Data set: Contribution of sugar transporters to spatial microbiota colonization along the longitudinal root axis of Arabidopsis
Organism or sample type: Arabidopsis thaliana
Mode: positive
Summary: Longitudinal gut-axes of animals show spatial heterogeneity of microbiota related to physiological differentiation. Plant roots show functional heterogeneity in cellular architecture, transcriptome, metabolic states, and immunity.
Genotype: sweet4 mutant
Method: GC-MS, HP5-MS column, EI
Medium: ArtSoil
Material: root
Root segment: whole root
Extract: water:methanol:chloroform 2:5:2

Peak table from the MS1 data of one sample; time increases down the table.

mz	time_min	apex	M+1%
433.2	15.55	1.1e4	40
129.0	15.55	1.0e4	-
191.0	15.55	9.7e3	23
435.2	15.55	8.1e3	38
331.1	15.55	7.8e3	36
221.0	15.55	7.6e3	26
143.0	15.55	6.2e3	-
345.1	15.55	4.4e3	35
423.2	15.55	2.7e3	45
405.1	15.55	2.5e3	-
190.0	15.56	3.8e3	-
407.1	15.56	2.1e3	-
297.1	15.57	6.1e3	26
281.1	15.58	2.8e3	-
170.0	15.59	2.2e3	-
140.0	15.60	1.6e4	16
246.1	15.61	4.6e3	-
290.0	15.61	2.7e3	-
172.0	15.63	3.3e3	-
228.1	15.63	2.3e3	-
95.1	15.63	2.0e4	-
159.1	15.63	1.9e4	17
98.1	15.63	1.7e4	-
72.1	15.63	1.2e4	-
67.1	15.63	1.2e4	-
111.1	15.63	1.2e4	-
61.0	15.63	1.1e4	8
109.1	15.63	1.0e4	-
99.0	15.63	9.0e3	-
173.1	15.63	6.9e3	-
112.1	15.63	6.5e3	-
135.1	15.63	5.9e3	-
93.0	15.63	5.1e3	-
115.0	15.63	4.6e3	-
87.0	15.63	4.2e3	-
174.1	15.63	4.1e3	-
327.2	15.63	4.0e3	-
216.1	15.63	3.9e3	-
154.1	15.63	3.8e3	-
86.0	15.63	3.6e3	-
163.1	15.63	2.6e3	-
187.1	15.64	2.0e4	-
81.1	15.64	1.8e4	-
143.0	15.64	1.7e4	-
134.0	15.64	1.6e4	-
229.1	15.64	1.4e4	-
171.1	15.64	1.4e4	-
257.2	15.64	1.4e4	-
271.1	15.64	1.3e4	30
204.1	15.64	1.3e4	-
105.0	15.64	1.2e4	-
84.1	15.64	1.0e4	-
71.1	15.64	1.0e4	-
89.0	15.64	9.6e3	-
299.2	15.64	9.4e3	28
85.1	15.64	8.5e3	-
188.1	15.64	8.2e3	-
215.1	15.64	7.9e3	-
70.1	15.64	7.7e3	-
227.1	15.64	7.6e3	-
241.1	15.64	6.5e3	-
157.1	15.64	6.4e3	-
199.0	15.64	6.2e3	-
213.1	15.64	6.1e3	24
101.0	15.64	5.9e3	-
195.1	15.64	5.6e3	-
230.1	15.64	5.4e3	-
283.2	15.64	5.3e3	28
121.1	15.64	5.1e3	-
96.0	15.64	4.8e3	-
107.0	15.64	4.5e3	-
125.0	15.64	4.3e3	-
255.1	15.64	4.3e3	-
91.0	15.64	4.0e3	-
68.1	15.64	3.8e3	-
82.1	15.64	3.8e3	-
144.0	15.64	3.5e3	-
123.1	15.64	3.5e3	-
113.1	15.64	3.3e3	-
153.1	15.64	2.9e3	-
311.2	15.64	2.8e3	-
182.1	15.64	2.7e3	-
139.1	15.64	2.5e3	-
110.0	15.64	2.5e3	-
168.1	15.64	2.3e3	-
169.0	15.64	7.3e3	-
191.1	15.64	6.8e3	-
219.1	15.64	5.8e3	-
231.1	15.64	4.8e3	-
258.1	15.64	4.5e3	-
155.0	15.64	3.4e3	-
175.0	15.64	2.6e3	-
332.1	15.64	2.4e3	-
331.1	15.64	3.9e3	-
162.0	15.64	2.4e3	-
259.1	15.64	3.3e3	25
305.1	15.70	1.1e4	35
333.1	15.70	9.7e3	-
334.1	15.70	4.0e3	-
307.1	15.70	3.6e3	-
293.1	15.70	3.5e3	-
319.1	15.71	8.8e3	34
292.1	15.71	8.7e3	-
277.1	15.71	3.0e3	-
433.2	15.71	2.4e3	44
318.1	15.71	2.6e3	-
201.1	15.72	2.7e3	-
234.0	15.74	6.7e3	22
206.0	15.74	3.9e3	-
264.0	15.74	3.8e3	-
204.1	15.74	1.1e4	-
220.1	15.74	3.1e3	-
146.1	15.75	4.0e3	-
144.0	15.79	4.0e3	-
143.0	15.79	4.7e3	-
232.0	15.79	3.0e3	-
366.1	15.79	2.4e3	26
302.0	15.85	2.4e3	-
289.1	15.87	5.5e3	33
200.0	15.87	4.4e3	-
156.1	15.88	6.7e3	-
354.1	15.88	4.6e3	36
292.1	15.92	2.7e3	-
333.1	15.93	6.4e3	-
174.0	15.94	6.3e3	-
142.0	15.94	4.7e3	-
115.0	15.94	5.9e3	-
116.0	15.94	9.9e3	-
72.1	15.94	6.8e3	-
172.0	15.94	6.6e3	-
102.0	15.94	4.8e3	-
99.0	15.94	4.6e3	-
285.1	15.94	2.8e3	-
357.1	15.94	2.4e3	-
374.2	15.95	1.9e4	32
101.0	15.95	1.2e4	-
173.0	15.95	1.1e4	-
171.0	15.95	9.6e3	-
188.1	15.95	8.1e3	-
132.0	15.95	6.0e3	-
187.1	15.95	4.7e3	-
175.0	15.95	4.6e3	-
86.0	15.95	3.4e3	-
70.0	15.95	3.2e3	-
242.0	15.95	4.5e3	-
201.0	15.95	3.1e3	-
85.0	15.95	2.9e3	-
66.9	15.97	2.2e3	-
84.0	16.00	4.8e3	-
241.0	16.00	2.8e3	-
200.0	16.00	2.3e3	-
257.1	16.00	1.1e4	-
130.0	16.00	1.0e4	-
186.0	16.00	8.0e3	-
158.1	16.00	6.6e3	-
215.1	16.00	4.4e3	-
128.0	16.00	4.0e3	-
170.0	16.00	3.8e3	-
156.0	16.00	3.3e3	-
144.0	16.00	3.0e3	-
184.0	16.00	2.9e3	-
211.0	16.00	2.6e3	-
227.0	16.00	1.5e4	24
202.0	16.00	8.7e3	-
232.1	16.00	6.0e3	-
213.1	16.00	5.7e3	-
185.0	16.00	3.5e3	-
216.1	16.00	3.0e3	-
199.0	16.00	2.1e3	-
383.1	16.01	6.1e3	38
438.2	16.01	6.3e3	-
290.1	16.02	2.4e3	-
437.2	16.04	1.4e4	-
439.2	16.04	3.5e3	31
146.1	16.05	8.9e3	-
410.1	16.05	3.8e3	37
382.1	16.05	2.9e3	-
118.0	16.05	3.7e3	-
292.1	16.05	3.0e3	-
338.1	16.07	3.1e3	-
325.0	16.07	2.3e3	-
250.0	16.07	4.2e3	-
141.0	16.07	2.7e3	-
323.1	16.08	1.2e4	-
263.1	16.08	5.4e3	-
335.1	16.08	3.3e3	-
278.1	16.08	3.3e3	-
303.1	16.08	2.7e3	-
346.1	16.08	2.5e3	-
274.0	16.08	2.4e3	-
351.1	16.08	9.1e3	33
161.0	16.08	4.0e3	-
347.1	16.08	3.8e3	37
466.2	16.08	3.3e3	-
264.0	16.08	2.7e3	-
279.1	16.08	2.3e3	-
262.1	16.09	1.5e4	-
324.1	16.09	7.4e3	-
277.1	16.09	9.3e3	-
248.0	16.09	7.4e3	-
